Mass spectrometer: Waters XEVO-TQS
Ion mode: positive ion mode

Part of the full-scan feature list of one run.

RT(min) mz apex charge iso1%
5.80 301.862 1.3e8 2 62
5.80 301.988 1.3e8 2 26
6.03 125.148 1.3e8 - -
6.03 125.211 1.3e8 - -
6.03 125.274 1.3e8 - -
6.03 125.337 1.3e8 - -
6.03 125.085 1.3e8 - -
6.03 124.580 1.3e8 - -
6.03 124.644 1.3e8 - -
6.03 124.707 1.3e8 - -
6.03 124.770 1.3e8 - -
6.03 124.833 1.3e8 - -
6.03 124.896 1.3e8 - -
6.03 124.959 1.3e8 - -
6.03 125.022 1.3e8 - -
6.07 320.830 1.3e8 - -
6.07 320.893 1.3e8 2 51
6.07 320.956 1.3e8 - -
6.07 321.019 1.3e8 - -
6.07 321.082 1.3e8 - -
6.07 320.767 1.3e8 - -
6.07 320.704 1.3e8 - -
6.07 362.042 1.3e8 - -
6.07 125.400 1.3e8 - -
6.07 124.517 1.3e8 - -
6.07 321.208 1.3e8 2 19
6.07 321.145 1.3e8 - -
6.10 361.853 1.3e8 - -
6.10 361.790 1.3e8 - -
6.13 284.154 1.3e8 - -
6.13 284.217 1.3e8 - -
6.13 284.280 1.3e8 - -
6.13 284.091 1.3e8 - -
6.13 284.028 1.3e8 - -
6.13 283.713 1.3e8 - -
6.13 283.839 1.3e8 - -
6.13 283.902 1.3e8 2 59
6.13 283.965 1.3e8 2 42
6.17 283.587 1.3e8 - -
6.17 283.650 1.3e8 - -
6.17 283.776 1.3e8 - -
6.20 299.026 1.3e8 2 49
6.20 299.089 1.3e8 2 41
6.20 299.152 1.3e8 2 36
6.20 298.963 1.3e8 2 62
6.20 175.317 1.3e8 - -
6.20 175.254 1.3e8 - -
6.20 175.191 1.3e8 - -
6.20 175.128 1.3e8 - -
6.20 175.065 1.3e8 - -
6.20 175.002 1.3e8 2 36
6.20 174.939 1.3e8 - -
6.20 174.813 1.3e8 - -
6.20 174.750 1.3e8 - -
6.20 174.687 1.3e8 - -
6.20 174.624 1.3e8 - -
6.20 174.560 1.3e8 - -
6.20 174.876 1.3e8 - -
6.23 299.215 1.3e8 2 38
6.23 299.278 1.3e8 2 41
6.23 299.341 1.3e8 2 40
6.23 298.900 1.3e8 - -
6.23 298.459 1.3e8 - -
6.23 298.522 1.3e8 - -
6.23 298.648 1.3e8 - -
6.23 298.711 1.3e8 - -
6.23 298.774 1.3e8 - -
6.23 298.837 1.3e8 - -
6.23 298.585 1.3e8 - -
6.27 260.774 1.3e8 - -
6.27 260.837 1.3e8 - -
6.27 260.900 1.3e8 - -
6.27 260.963 1.3e8 - -
6.27 261.026 1.3e8 - -
6.27 261.089 1.3e8 - -
6.27 261.152 1.3e8 - -
6.27 261.215 1.3e8 - -
6.30 260.648 1.3e8 - -
6.30 260.711 1.3e8 - -
6.30 261.279 1.3e8 - -
6.37 245.902 1.3e8 - -
6.37 245.965 1.3e8 - -
6.37 245.839 1.3e8 - -
6.37 246.028 1.3e8 - -
6.37 245.713 1.3e8 - -
6.37 245.776 1.3e8 - -
6.37 246.280 1.3e8 - -
6.40 245.335 1.3e8 - -
6.40 203.047 1.3e8 - -
6.40 203.551 1.3e8 - -
6.40 203.488 1.3e8 - -
6.40 203.362 1.3e8 - -
6.40 203.299 1.3e8 - -
6.40 203.236 1.3e8 - -
6.40 203.173 1.3e8 - -
6.40 203.110 1.3e8 - -
6.40 246.091 1.3e8 - -
6.40 246.154 1.3e8 - -
6.40 246.217 1.3e8 - -
6.40 202.984 1.3e8 - -
6.40 274.765 1.3e8 - -
6.40 274.828 1.3e8 - -
6.40 274.891 1.3e8 - -
6.40 275.017 1.3e8 - -
6.40 275.206 1.3e8 - -
6.40 274.954 1.3e8 - -
6.40 202.921 1.3e8 - -
6.40 202.858 1.3e8 - -
6.40 202.795 1.3e8 - -
6.40 202.732 1.3e8 - -
6.40 202.669 1.3e8 - -
6.40 202.606 1.3e8 - -
6.40 202.543 1.3e8 - -
6.40 125.148 1.3e8 - -
6.40 124.770 1.3e8 - -
6.40 124.896 1.3e8 - -
6.40 125.022 1.3e8 - -
6.40 343.263 1.3e8 - -
6.40 343.200 1.3e8 - -
6.40 343.137 1.3e8 - -
6.40 343.074 1.3e8 - -
6.40 343.011 1.3e8 - -
6.40 342.948 1.3e8 - -
6.40 342.885 1.3e8 - -
6.40 342.822 1.3e8 - -
6.40 342.759 1.3e8 - -
6.40 342.696 1.3e8 - -
6.40 342.633 1.3e8 - -
6.40 342.570 1.3e8 - -
6.43 143.237 1.3e8 - -
6.43 143.174 1.3e8 - -
6.43 143.111 1.3e8 - -
6.43 143.048 1.3e8 - -
6.43 143.300 1.3e8 - -
6.43 142.985 1.3e8 - -
6.43 142.858 1.3e8 - -
6.43 142.795 1.3e8 - -
6.43 142.732 1.3e8 - -
6.43 142.669 1.3e8 - -
6.43 142.606 1.3e8 - -
6.43 142.922 1.3e8 - -
6.43 143.363 1.3e8 - -
6.43 142.543 1.3e8 - -
6.43 125.211 1.3e8 - -
6.43 125.274 1.3e8 - -
6.43 125.337 1.3e8 - -
6.43 124.580 1.3e8 - -
6.43 124.644 1.3e8 - -
6.43 124.707 1.3e8 - -
6.43 125.085 1.3e8 - -
6.43 124.833 1.3e8 - -
6.43 124.959 1.3e8 - -
6.47 144.308 1.3e8 - -
6.47 144.245 1.3e8 - -
6.47 144.182 1.3e8 - -
6.47 144.119 1.3e8 - -
6.47 144.056 1.3e8 - -
6.47 143.993 1.3e8 - -
6.47 143.930 1.3e8 - -
6.47 143.867 1.3e8 - -
6.47 143.804 1.3e8 - -
6.47 143.489 1.3e8 - -
6.47 143.426 1.3e8 - -
6.47 260.522 1.3e8 - -
6.47 260.585 1.3e8 - -
6.47 260.648 1.3e8 - -
6.47 260.711 1.3e8 - -
6.47 261.279 1.3e8 2 34
6.47 261.342 1.3e8 2 38
6.47 125.400 1.3e8 - -
6.47 124.517 1.3e8 - -
6.47 94.957 1.3e8 - -
6.47 94.894 1.3e8 - -
6.47 95.020 1.3e8 - -
6.47 95.083 1.3e8 - -
6.47 95.146 1.3e8 - -
6.47 95.209 1.3e8 - -
6.47 95.272 1.3e8 - -
6.47 94.831 1.3e8 - -
6.47 94.768 1.3e8 - -
6.47 94.705 1.3e8 - -
6.47 142.480 1.3e8 - -
6.63 317.805 1.3e8 - -
6.63 317.868 1.3e8 2 64
6.63 317.931 1.3e8 - -
6.63 317.994 1.3e8 - -
6.63 317.742 1.3e8 - -
6.63 318.057 1.3e8 - -
6.63 318.120 1.3e8 - -
6.63 318.183 1.3e8 - -
6.63 318.246 1.3e8 - -
6.63 317.679 1.3e8 - -
6.70 319.948 1.3e8 - -
6.70 132.270 1.3e8 - -
6.70 132.207 1.3e8 - -
6.70 132.144 1.3e8 - -
6.70 132.081 1.3e8 - -
6.70 132.333 1.3e8 - -
6.70 131.766 1.3e8 - -
6.70 131.703 1.3e8 - -
